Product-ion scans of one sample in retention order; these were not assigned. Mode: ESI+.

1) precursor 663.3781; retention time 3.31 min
86.0958 -- 37, 88.0428 -- 17, 143.1212 -- 17, 187.1077 -- 23, 202.0790 -- 27, 230.0743 -- 43, 231.0624 -- 19, 244.0885 -- 21, 245.1149 -- 19, 260.0978 -- 21, 341.1965 -- 17, 343.1614 -- 25, 350.1126 -- 26, 388.1028 -- 41, 415.1401 -- 19, 466.1934 -- 18, 473.1829 -- 27, 501.1888 -- 48, 517.2722 -- 18, 528.2485 -- 17, 546.2366 -- 19, 572.2198 -- 18, 572.2311 -- 20, 605.3411 -- 17, 660.3214 -- 22, 660.3738 -- 18, 661.3915 -- 17, 663.3705 -- 100

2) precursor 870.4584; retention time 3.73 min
229.1501 -- 32, 266.0754 -- 21, 266.1467 -- 20, 340.1910 -- 22, 380.1624 -- 22, 398.1653 -- 74, 399.1650 -- 28, 480.2031 -- 22, 497.2367 -- 42, 512.2473 -- 21, 513.2625 -- 23, 546.2416 -- 25, 580.3464 -- 20, 587.2469 -- 21, 598.3547 -- 22, 612.3006 -- 25, 622.2820 -- 21, 626.2803 -- 21, 628.3265 -- 100, 629.3303 -- 49, 630.3375 -- 23, 640.2863 -- 42, 641.2944 -- 27, 739.3643 -- 55, 740.3611 -- 39, 821.5069 -- 21, 853.4293 -- 22, 870.4500 -- 98

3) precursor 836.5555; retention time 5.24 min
86.0896 -- 4, 217.0930 -- 4, 243.8433 -- 4, 308.2099 -- 4, 353.2443 -- 5, 355.2610 -- 6, 358.4164 -- 4, 373.2710 -- 11, 389.2704 -- 7, 390.2651 -- 10, 391.2744 -- 5, 407.2763 -- 6, 408.2795 -- 7, 424.3054 -- 21, 425.3104 -- 15, 426.3117 -- 5, 427.2649 -- 6, 427.3205 -- 4, 429.2609 -- 72, 430.2631 -- 28, 430.3789 -- 6, 431.2769 -- 100, 432.2802 -- 25, 447.2711 -- 14, 448.2795 -- 6, 449.2781 -- 6, 632.4114 -- 5, 771.9241 -- 4

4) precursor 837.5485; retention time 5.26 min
389.2646 -- 3, 429.2614 -- 100, 429.3310 -- 4, 430.2660 -- 31, 431.2747 -- 19, 447.2720 -- 16, 448.2697 -- 10, 450.2953 -- 3, 835.5308 -- 4

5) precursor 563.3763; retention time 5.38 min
86.0933 -- 27, 129.0139 -- 12, 134.0497 -- 12, 151.1107 -- 14, 152.9957 -- 12, 162.9991 -- 15, 218.1221 -- 15, 219.0597 -- 13, 229.1862 -- 13, 239.0218 -- 14, 251.0758 -- 15, 264.1625 -- 15, 266.1565 -- 13, 277.1579 -- 13, 320.0151 -- 12, 341.2000 -- 13, 378.3301 -- 13, 386.1182 -- 13, 399.2946 -- 15, 401.2751 -- 14, 407.1581 -- 12, 416.9714 -- 13, 465.2547 -- 23, 470.2537 -- 13, 505.1123 -- 13, 512.2678 -- 13, 517.7397 -- 15, 563.3778 -- 100

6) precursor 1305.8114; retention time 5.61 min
356.9577 -- 4, 429.2462 -- 4, 431.2771 -- 6, 443.4008 -- 4, 469.1596 -- 4, 485.3301 -- 4, 489.2381 -- 49, 491.2343 -- 13, 492.2423 -- 5, 734.2648 -- 4, 765.1569 -- 4, 804.4754 -- 4, 839.5635 -- 37, 839.6772 -- 5, 840.5722 -- 39, 841.5762 -- 16, 842.5720 -- 5, 861.5467 -- 10, 862.5497 -- 10, 865.4434 -- 4, 893.5826 -- 4, 894.5604 -- 6, 895.5816 -- 5, 897.5247 -- 100, 898.5275 -- 56, 899.5215 -- 42, 900.5200 -- 24, 901.5230 -- 8

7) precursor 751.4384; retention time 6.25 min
129.1019 -- 10, 130.0522 -- 10, 133.9714 -- 8, 151.0060 -- 11, 166.0587 -- 8, 169.0512 -- 8, 227.0574 -- 9, 237.1476 -- 9, 246.1549 -- 8, 253.1304 -- 12, 300.0528 -- 10, 337.2312 -- 13, 348.9878 -- 9, 433.1838 -- 8, 436.9943 -- 9, 437.1913 -- 100, 438.1971 -- 31, 439.2021 -- 24, 439.3078 -- 8, 440.1957 -- 8, 453.1687 -- 9, 480.9133 -- 9, 489.1216 -- 11, 511.1030 -- 8, 608.1022 -- 8, 619.1370 -- 10, 632.2990 -- 8, 656.2648 -- 8

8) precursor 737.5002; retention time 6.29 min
201.1218 -- 7, 204.1070 -- 8, 211.0895 -- 8, 215.0997 -- 8, 217.1307 -- 9, 222.1151 -- 7, 265.0223 -- 9, 282.8488 -- 8, 283.2802 -- 7, 321.1679 -- 8, 335.2516 -- 7, 341.2620 -- 10, 343.2258 -- 8, 404.2227 -- 10, 417.7222 -- 8, 437.1833 -- 17, 441.2887 -- 9, 453.5070 -- 8, 474.2143 -- 7, 475.3795 -- 8, 500.3071 -- 8, 532.6444 -- 9, 564.4064 -- 8, 576.8187 -- 8, 584.3289 -- 7, 709.0118 -- 8, 727.8998 -- 7, 737.5004 -- 100

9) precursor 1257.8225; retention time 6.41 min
473.0899 -- 4, 473.2399 -- 100, 474.2419 -- 38, 474.3121 -- 4, 475.2390 -- 29, 476.2398 -- 14, 554.6688 -- 4, 829.5471 -- 6, 830.5618 -- 4, 865.5331 -- 28, 866.5304 -- 21, 867.5353 -- 11, 868.5457 -- 7, 869.5435 -- 4, 1164.2854 -- 3

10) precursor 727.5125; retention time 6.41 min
100.0802 -- 6, 123.1197 -- 5, 177.1239 -- 5, 213.1713 -- 6, 217.1953 -- 5, 227.0184 -- 5, 229.1168 -- 6, 270.7944 -- 5, 284.1599 -- 5, 317.1729 -- 5, 330.1107 -- 5, 335.2189 -- 100, 335.2589 -- 11, 336.2209 -- 21, 337.1083 -- 7, 337.1583 -- 8, 337.2303 -- 15, 339.2529 -- 6, 355.1869 -- 5, 415.2807 -- 31, 431.2455 -- 5, 449.2558 -- 7, 470.7881 -- 5, 493.0377 -- 5, 568.2149 -- 5, 606.6226 -- 5, 636.3541 -- 5, 664.3302 -- 5

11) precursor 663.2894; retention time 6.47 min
95.0832 -- 7, 110.1077 -- 7, 113.1107 -- 7, 121.1011 -- 7, 125.0951 -- 8, 155.0155 -- 11, 181.0825 -- 8, 189.1225 -- 8, 197.0803 -- 7, 211.0291 -- 9, 217.0812 -- 8, 229.0426 -- 11, 236.1692 -- 7, 263.2314 -- 11, 273.2502 -- 7, 283.0833 -- 10, 291.0857 -- 7, 295.1151 -- 7, 301.2318 -- 7, 302.1398 -- 7, 337.1548 -- 8, 337.2722 -- 100, 338.2770 -- 35, 339.2788 -- 14, 341.2846 -- 8, 389.2769 -- 8, 394.2672 -- 11, 491.2256 -- 7

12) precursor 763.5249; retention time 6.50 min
110.0699 -- 7, 148.0714 -- 8, 204.9996 -- 6, 215.1346 -- 7, 251.1478 -- 6, 282.2840 -- 8, 313.1249 -- 5, 333.0205 -- 6, 344.0290 -- 7, 381.2634 -- 7, 391.2395 -- 7, 393.2607 -- 100, 393.3381 -- 6, 394.2647 -- 50, 395.2777 -- 9, 410.3041 -- 6, 459.3420 -- 6, 538.7172 -- 8, 542.3286 -- 11, 581.5641 -- 6, 583.2288 -- 6, 593.2133 -- 6, 607.3173 -- 7, 633.0681 -- 6, 652.9479 -- 6, 668.2341 -- 6, 681.3707 -- 6, 693.4882 -- 6

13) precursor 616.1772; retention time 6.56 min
105.0731 -- 5, 161.0940 -- 7, 162.0845 -- 5, 210.9632 -- 6, 243.1396 -- 8, 251.1016 -- 5, 306.2941 -- 6, 319.0955 -- 5, 326.1651 -- 5, 335.2347 -- 6, 413.1575 -- 6, 456.9422 -- 6, 465.1991 -- 5, 467.1777 -- 5, 480.1999 -- 7, 489.2328 -- 6, 498.1530 -- 5, 523.0556 -- 7, 544.1821 -- 6, 555.1761 -- 6, 557.1613 -- 36, 557.2906 -- 6, 558.0933 -- 6, 558.1736 -- 14, 559.1598 -- 6, 571.0490 -- 5, 614.1883 -- 13, 616.1786 -- 100

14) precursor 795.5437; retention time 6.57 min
71.0439 -- 9, 104.1074 -- 9, 104.1216 -- 12, 105.1138 -- 9, 185.2339 -- 11, 227.1539 -- 11, 244.1853 -- 12, 289.1868 -- 17, 307.0878 -- 8, 353.1902 -- 10, 381.2209 -- 11, 428.1974 -- 9, 451.1750 -- 9, 455.1821 -- 8, 457.2246 -- 9, 473.1981 -- 12, 480.7651 -- 9, 485.2137 -- 9, 532.2427 -- 9, 607.9274 -- 9, 616.1745 -- 9, 653.3417 -- 10, 701.0391 -- 10, 711.0007 -- 9, 734.3227 -- 11, 781.3265 -- 10, 793.6545 -- 9, 795.5438 -- 100

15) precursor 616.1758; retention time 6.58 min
84.0836 -- 5, 119.0968 -- 4, 142.0932 -- 5, 151.0056 -- 4, 171.0810 -- 4, 185.1252 -- 4, 220.0434 -- 4, 249.0169 -- 4, 293.1967 -- 4, 303.2014 -- 4, 313.2788 -- 5, 315.1618 -- 5, 341.1743 -- 5, 390.4660 -- 4, 413.2655 -- 4, 433.0473 -- 4, 460.7710 -- 4, 460.9843 -- 5, 483.8078 -- 5, 509.7198 -- 4, 528.3366 -- 5, 543.1378 -- 5, 556.1819 -- 4, 557.1623 -- 41, 558.1693 -- 22, 559.1689 -- 5, 614.1797 -- 10, 616.1743 -- 100

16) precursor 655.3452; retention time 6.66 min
139.1208 -- 10, 174.1311 -- 10, 184.0771 -- 13, 211.0981 -- 15, 237.1106 -- 13, 259.1333 -- 11, 283.1698 -- 11, 283.2033 -- 12, 316.9461 -- 11, 321.2320 -- 12, 346.2375 -- 10, 357.1449 -- 11, 376.9428 -- 12, 403.1883 -- 13, 477.1364 -- 11, 478.1834 -- 14, 478.3008 -- 11, 479.3140 -- 17, 480.3160 -- 18, 531.0262 -- 12, 557.1750 -- 10, 591.1287 -- 12, 591.3123 -- 14, 613.0479 -- 11, 614.1912 -- 18, 616.1706 -- 100, 616.4783 -- 11, 617.1844 -- 44

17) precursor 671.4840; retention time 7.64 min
86.0693 -- 7, 145.0993 -- 5, 149.0140 -- 6, 164.9309 -- 6, 175.1321 -- 6, 204.1810 -- 5, 214.0283 -- 5, 225.0668 -- 7, 262.9167 -- 6, 293.2498 -- 5, 295.1080 -- 6, 299.1375 -- 5, 315.1845 -- 6, 317.2034 -- 17, 318.7254 -- 6, 319.2250 -- 100, 320.2266 -- 18, 321.2385 -- 10, 323.2214 -- 5, 339.1577 -- 5, 341.2219 -- 7, 346.2737 -- 10, 371.2413 -- 5, 372.2381 -- 7, 372.7404 -- 5, 373.2433 -- 6, 375.2502 -- 34, 376.2509 -- 6

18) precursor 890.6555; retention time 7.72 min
158.0152 -- 4, 184.0719 -- 4, 216.1011 -- 5, 253.2096 -- 5, 263.1909 -- 4, 282.7421 -- 6, 289.2165 -- 4, 311.0430 -- 5, 316.2321 -- 4, 375.2457 -- 12, 391.0437 -- 4, 410.2927 -- 4, 485.8783 -- 4, 510.1553 -- 4, 512.7177 -- 5, 526.0455 -- 5, 537.3931 -- 100, 538.3975 -- 42, 539.3991 -- 12, 540.3873 -- 11, 542.3848 -- 4, 552.3214 -- 4, 568.3289 -- 4, 600.6303 -- 4, 601.7855 -- 4, 644.3878 -- 5, 646.1298 -- 4, 862.3580 -- 4

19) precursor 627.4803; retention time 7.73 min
105.0708 -- 11, 108.9634 -- 10, 135.0065 -- 12, 146.1044 -- 10, 178.1254 -- 10, 269.1353 -- 13, 273.1910 -- 19, 275.0439 -- 12, 284.2617 -- 12, 307.2334 -- 14, 322.2437 -- 10, 323.2537 -- 62, 324.2592 -- 18, 325.2339 -- 100, 326.2406 -- 34, 331.2242 -- 13, 339.1798 -- 11, 343.2151 -- 11, 352.2746 -- 10, 352.3008 -- 10, 375.2497 -- 13, 383.1825 -- 10, 414.1996 -- 11, 461.1637 -- 13, 587.3897 -- 10, 625.2509 -- 11, 625.3138 -- 15, 625.3610 -- 10

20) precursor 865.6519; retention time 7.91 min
350.2635 -- 4, 351.2501 -- 5, 425.2642 -- 4, 537.3937 -- 100, 537.4534 -- 4, 538.3976 -- 37, 539.3958 -- 14

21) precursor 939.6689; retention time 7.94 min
425.2662 -- 21, 426.2646 -- 5, 535.1566 -- 5, 537.3951 -- 100, 538.3978 -- 32, 539.3963 -- 10

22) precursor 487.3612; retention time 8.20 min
107.0482 -- 12, 116.0725 -- 12, 132.0981 -- 13, 140.0697 -- 10, 148.9970 -- 10, 172.9658 -- 7, 181.1224 -- 13, 184.0690 -- 11, 193.0793 -- 10, 239.0829 -- 8, 257.1053 -- 10, 261.0954 -- 8, 266.1075 -- 9, 282.1305 -- 8, 302.2120 -- 11, 305.2051 -- 8, 337.2054 -- 10, 339.2899 -- 9, 355.2129 -- 8, 362.2647 -- 8, 385.1418 -- 11, 399.4252 -- 9, 419.2024 -- 10, 431.3443 -- 9, 447.3308 -- 8, 455.3207 -- 9, 485.3065 -- 10, 487.3589 -- 100

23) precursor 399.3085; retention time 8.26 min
108.1038 -- 7, 123.1240 -- 12, 131.0902 -- 12, 135.0780 -- 8, 137.1001 -- 9, 147.0790 -- 12, 155.1718 -- 9, 157.1068 -- 7, 168.9812 -- 7, 177.1687 -- 11, 188.9856 -- 9, 217.0106 -- 7, 234.0352 -- 10, 243.7715 -- 10, 244.0385 -- 14, 259.1173 -- 13, 260.1294 -- 8, 283.2367 -- 13, 296.2978 -- 13, 310.2333 -- 11, 310.3173 -- 9, 321.2961 -- 10, 335.1898 -- 11, 347.3036 -- 9, 355.1866 -- 9, 397.2272 -- 10, 397.2809 -- 9, 399.3077 -- 100

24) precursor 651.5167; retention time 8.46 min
74.0711 -- 6, 130.1565 -- 6, 132.1005 -- 6, 140.0707 -- 10, 161.0078 -- 8, 171.9739 -- 6, 189.1798 -- 7, 232.0417 -- 6, 306.1576 -- 6, 306.6691 -- 8, 319.1881 -- 6, 319.2221 -- 7, 320.2177 -- 6, 321.2379 -- 100, 321.2774 -- 15, 322.2447 -- 8, 323.2127 -- 13, 323.2544 -- 10, 351.2207 -- 10, 351.2487 -- 10, 353.2654 -- 28, 355.2731 -- 6, 373.2085 -- 11, 374.2079 -- 6, 407.1859 -- 7, 425.1413 -- 7, 475.3452 -- 7, 588.2667 -- 6

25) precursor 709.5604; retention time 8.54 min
353.2670 -- 100, 354.2698 -- 23, 379.2825 -- 82, 380.2853 -- 20, 381.2876 -- 4

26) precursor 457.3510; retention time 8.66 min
87.1109 -- 9, 93.0714 -- 10, 97.0805 -- 7, 104.0749 -- 9, 117.0730 -- 10, 121.1034 -- 10, 125.0908 -- 8, 127.0729 -- 9, 133.1194 -- 10, 135.1130 -- 7, 163.1517 -- 20, 170.1128 -- 8, 182.1275 -- 10, 190.1657 -- 8, 209.1134 -- 8, 213.1195 -- 7, 214.1800 -- 10, 215.1411 -- 9, 237.1235 -- 7, 253.2543 -- 9, 257.2654 -- 7, 265.2463 -- 8, 275.1598 -- 10, 280.1514 -- 9, 312.1453 -- 8, 383.2453 -- 9, 423.1239 -- 7, 457.3456 -- 100

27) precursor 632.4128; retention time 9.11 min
97.0255 -- 14, 103.0874 -- 14, 112.0792 -- 12, 118.0860 -- 27, 137.0699 -- 15, 189.9845 -- 13, 194.0723 -- 15, 215.0503 -- 12, 242.2820 -- 13, 249.1580 -- 12, 285.2377 -- 14, 309.1596 -- 14, 349.3188 -- 13, 375.0467 -- 13, 381.3324 -- 14, 461.2555 -- 14, 481.3492 -- 12, 501.2861 -- 12, 512.2945 -- 13, 518.2916 -- 12, 520.2886 -- 14, 537.3899 -- 12, 554.2289 -- 14, 572.3896 -- 23, 617.7874 -- 12, 629.3931 -- 13, 630.4005 -- 28, 632.4144 -- 100

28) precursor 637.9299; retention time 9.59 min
117.0899 -- 41, 145.0853 -- 72, 147.1011 -- 47, 175.1269 -- 41, 191.0302 -- 41, 200.1161 -- 61, 201.1929 -- 42, 203.1282 -- 51, 211.0323 -- 47, 211.0994 -- 100, 222.8896 -- 50, 223.8819 -- 46, 229.1409 -- 60, 234.1788 -- 52, 311.1241 -- 53, 345.2257 -- 57, 356.2148 -- 45, 424.7528 -- 69, 439.1545 -- 50, 439.4169 -- 53, 453.3094 -- 49, 534.3355 -- 50, 604.4177 -- 44, 617.4033 -- 75, 617.8923 -- 42, 631.4056 -- 45, 635.3177 -- 42, 635.3666 -- 77

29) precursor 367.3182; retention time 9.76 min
77.0377 -- 22, 95.0831 -- 12, 111.0797 -- 14, 113.0980 -- 19, 125.0942 -- 19, 139.1163 -- 15, 161.1289 -- 12, 177.1213 -- 14, 187.1158 -- 12, 194.1056 -- 16, 201.1333 -- 17, 207.9935 -- 12, 225.1116 -- 12, 234.0994 -- 17, 256.7424 -- 15, 268.1448 -- 19, 289.1759 -- 17, 295.1525 -- 15, 296.2943 -- 19, 298.9658 -- 15, 307.1184 -- 14, 308.2097 -- 17, 321.1362 -- 14, 323.1270 -- 12, 324.3224 -- 100, 324.3753 -- 17, 332.2958 -- 19, 349.3262 -- 29

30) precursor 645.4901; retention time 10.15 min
133.0825 -- 19, 162.0715 -- 17, 185.0901 -- 17, 235.1407 -- 13, 236.0377 -- 15, 239.1016 -- 16, 249.1298 -- 12, 262.2533 -- 16, 298.2719 -- 13, 335.2156 -- 16, 339.1228 -- 12, 373.2204 -- 16, 373.4163 -- 15, 402.1994 -- 15, 421.2362 -- 17, 433.2211 -- 16, 456.2506 -- 14, 473.2716 -- 13, 475.3063 -- 14, 477.2498 -- 16, 479.2974 -- 14, 511.4087 -- 16, 566.4633 -- 13, 584.3776 -- 15, 624.6099 -- 12, 625.3801 -- 14, 643.5049 -- 16, 645.4899 -- 100

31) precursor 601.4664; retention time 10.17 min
85.0636 -- 10, 141.0693 -- 8, 171.1151 -- 9, 185.0850 -- 11, 190.0972 -- 12, 197.0722 -- 10, 217.1254 -- 7, 227.1267 -- 9, 263.0720 -- 9, 275.1598 -- 8, 283.2643 -- 8, 284.8255 -- 8, 317.1983 -- 8, 319.2266 -- 9, 322.1563 -- 10, 422.8622 -- 8, 438.9420 -- 8, 471.0738 -- 10, 475.3288 -- 8, 489.2632 -- 7, 489.9890 -- 8, 503.3811 -- 10, 516.6871 -- 7, 559.2957 -- 7, 571.2527 -- 7, 598.2659 -- 8, 598.3049 -- 8, 601.4661 -- 100

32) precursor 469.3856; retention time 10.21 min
86.1044 -- 4, 121.0114 -- 5, 123.0933 -- 5, 137.0608 -- 4, 145.8811 -- 4, 155.1077 -- 4, 162.0513 -- 5, 164.9949 -- 4, 165.0920 -- 4, 187.0969 -- 4, 223.0942 -- 4, 225.0909 -- 5, 233.1121 -- 4, 267.0784 -- 5, 279.0675 -- 3, 285.2951 -- 5, 311.1449 -- 4, 317.8463 -- 4, 327.7928 -- 4, 365.2377 -- 4, 399.9584 -- 7, 403.4046 -- 4, 404.4047 -- 5, 407.3067 -- 4, 431.9976 -- 4, 448.0214 -- 4, 466.5112 -- 3, 469.3872 -- 100

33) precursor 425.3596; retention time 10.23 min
121.0620 -- 8, 123.1179 -- 9, 130.1207 -- 10, 141.0955 -- 14, 145.0950 -- 8, 149.0971 -- 15, 183.1351 -- 9, 195.1045 -- 13, 215.1385 -- 11, 244.8413 -- 8, 253.0838 -- 8, 253.1503 -- 9, 321.2619 -- 7, 322.2246 -- 11, 324.1579 -- 7, 324.3333 -- 7, 342.7450 -- 9, 353.6725 -- 12, 364.2325 -- 9, 365.2233 -- 8, 373.1410 -- 13, 377.2184 -- 12, 407.3478 -- 8, 422.2621 -- 7, 423.1367 -- 7, 423.1750 -- 12, 423.2431 -- 7, 425.3614 -- 100

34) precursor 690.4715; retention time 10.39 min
87.0458 -- 5, 115.1109 -- 5, 157.1219 -- 5, 177.1107 -- 5, 188.9092 -- 6, 190.8997 -- 12, 206.1399 -- 5, 211.2370 -- 6, 233.1726 -- 5, 240.9617 -- 6, 261.1712 -- 6, 262.0472 -- 5, 285.1941 -- 5, 287.1815 -- 6, 293.1989 -- 5, 375.1507 -- 6, 477.7794 -- 5, 519.3102 -- 5, 520.4434 -- 6, 529.2233 -- 5, 531.2511 -- 6, 586.9560 -- 5, 614.5456 -- 5, 686.4437 -- 8, 687.4362 -- 15, 687.5051 -- 8, 688.4739 -- 100, 690.4668 -- 34

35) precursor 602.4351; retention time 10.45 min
95.0849 -- 8, 181.0848 -- 9, 195.0064 -- 9, 197.0760 -- 11, 207.0700 -- 10, 220.9019 -- 11, 225.0744 -- 14, 226.0688 -- 10, 238.1677 -- 9, 267.0843 -- 8, 281.1828 -- 9, 306.9680 -- 9, 320.2599 -- 9, 352.8936 -- 9, 383.1273 -- 9, 415.0812 -- 9, 416.2524 -- 9, 416.2849 -- 8, 447.3010 -- 10, 451.1603 -- 9, 468.1945 -- 8, 488.2970 -- 23, 490.3174 -- 12, 544.1566 -- 8, 599.3292 -- 13, 600.4218 -- 23, 600.5756 -- 12, 602.4342 -- 100

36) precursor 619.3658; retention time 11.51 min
123.1199 -- 16, 124.0879 -- 15, 133.9900 -- 14, 149.9914 -- 14, 179.0953 -- 17, 195.0708 -- 16, 198.9547 -- 14, 202.1526 -- 14, 217.0815 -- 17, 227.1357 -- 16, 233.1760 -- 15, 233.9112 -- 15, 264.2566 -- 14, 303.8044 -- 14, 312.3384 -- 14, 313.0203 -- 16, 313.2032 -- 13, 316.1830 -- 16, 336.3198 -- 15, 371.1699 -- 13, 427.1815 -- 20, 475.3763 -- 13, 573.3480 -- 17, 574.3736 -- 16, 615.5622 -- 13, 616.5663 -- 17, 617.4031 -- 15, 619.3676 -- 100

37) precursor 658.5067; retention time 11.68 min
96.9224 -- 11, 107.9683 -- 14, 125.1292 -- 14, 131.0525 -- 14, 133.0283 -- 14, 135.0074 -- 12, 148.0001 -- 19, 154.0558 -- 12, 189.0471 -- 13, 216.9178 -- 13, 293.0239 -- 12, 297.0735 -- 14, 298.9780 -- 14, 307.1831 -- 11, 316.8601 -- 13, 403.1195 -- 15, 429.1211 -- 12, 434.2498 -- 11, 441.3338 -- 12, 459.2997 -- 12, 500.9825 -- 13, 515.4479 -- 11, 544.3188 -- 12, 546.3770 -- 14, 594.8945 -- 11, 655.5005 -- 12, 656.5024 -- 16, 658.5052 -- 100

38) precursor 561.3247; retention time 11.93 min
128.9576 -- 12, 147.0023 -- 12, 162.0439 -- 15, 193.0439 -- 12, 199.1707 -- 11, 229.0000 -- 16, 242.8482 -- 11, 246.0805 -- 14, 279.1276 -- 12, 282.2939 -- 33, 287.1619 -- 15, 311.3100 -- 13, 332.9744 -- 13, 361.2751 -- 13, 362.6517 -- 14, 398.9933 -- 12, 482.9827 -- 13, 503.3053 -- 13, 513.4119 -- 12, 514.1058 -- 12, 515.3151 -- 14, 515.4543 -- 13, 546.4888 -- 12, 558.4639 -- 13, 559.3806 -- 41, 559.4532 -- 27, 559.5137 -- 33, 561.3267 -- 100

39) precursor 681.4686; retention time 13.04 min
87.0460 -- 12, 131.0678 -- 9, 165.0513 -- 10, 221.1156 -- 9, 231.0924 -- 13, 235.0101 -- 11, 291.2382 -- 11, 303.2332 -- 9, 305.2025 -- 10, 338.2293 -- 11, 342.7740 -- 10, 395.2026 -- 11, 397.8309 -- 9, 403.2015 -- 11, 421.8778 -- 11, 437.3818 -- 13, 439.2171 -- 12, 508.2185 -- 10, 543.2780 -- 17, 552.3365 -- 12, 613.2467 -- 14, 613.4826 -- 100, 613.5591 -- 14, 614.4818 -- 43, 615.4874 -- 17, 632.3903 -- 10, 663.4540 -- 12, 678.4082 -- 23

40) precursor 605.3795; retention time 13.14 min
123.0445 -- 12, 162.0459 -- 8, 196.1266 -- 13, 196.9962 -- 11, 240.1289 -- 10, 249.2580 -- 10, 266.8536 -- 13, 281.0994 -- 10, 298.9686 -- 10, 302.9517 -- 11, 331.1656 -- 9, 344.1062 -- 9, 356.3862 -- 8, 359.2062 -- 10, 366.9749 -- 8, 413.1758 -- 9, 486.3550 -- 8, 537.2324 -- 15, 537.3932 -- 100, 537.4911 -- 10, 538.3920 -- 53, 539.3983 -- 19, 540.3976 -- 8, 567.0158 -- 8, 585.5303 -- 8, 602.3110 -- 10, 602.4854 -- 11, 603.4033 -- 23

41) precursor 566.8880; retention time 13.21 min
85.1059 -- 10, 90.9756 -- 42, 121.0970 -- 11, 129.1090 -- 11, 144.1149 -- 11, 152.8609 -- 9, 158.9644 -- 63, 159.9657 -- 9, 224.8857 -- 10, 226.9515 -- 100, 226.9812 -- 10, 227.9581 -- 7, 242.9197 -- 7, 281.2941 -- 10, 284.1686 -- 7, 284.8459 -- 10, 296.2917 -- 8, 340.2213 -- 9, 347.0901 -- 7, 348.7883 -- 7, 359.9656 -- 9, 362.9213 -- 9, 372.1776 -- 9, 501.8174 -- 8, 504.2473 -- 9, 507.4215 -- 8, 523.0012 -- 10, 530.2726 -- 11

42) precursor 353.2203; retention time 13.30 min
83.0590 -- 11, 124.0879 -- 25, 126.0533 -- 9, 126.0890 -- 10, 127.0372 -- 11, 147.9754 -- 13, 148.0877 -- 100, 149.0896 -- 10, 164.8754 -- 8, 170.8893 -- 10, 170.9516 -- 15, 174.0690 -- 9, 176.0785 -- 12, 180.7783 -- 7, 185.0096 -- 12, 185.8569 -- 11, 187.1001 -- 7, 189.1122 -- 8, 210.8739 -- 10, 215.0832 -- 11, 230.1395 -- 65, 231.1411 -- 6, 232.1371 -- 10, 254.1381 -- 10, 255.1468 -- 9, 270.1318 -- 7, 272.2465 -- 7, 324.3156 -- 9

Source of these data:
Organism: Mus musculus
Mass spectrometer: maXis
Method: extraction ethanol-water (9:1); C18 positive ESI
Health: healthy
Genotype: specific pathogen free
Sex: female
Extract: ethanol-water (9:1)
Title: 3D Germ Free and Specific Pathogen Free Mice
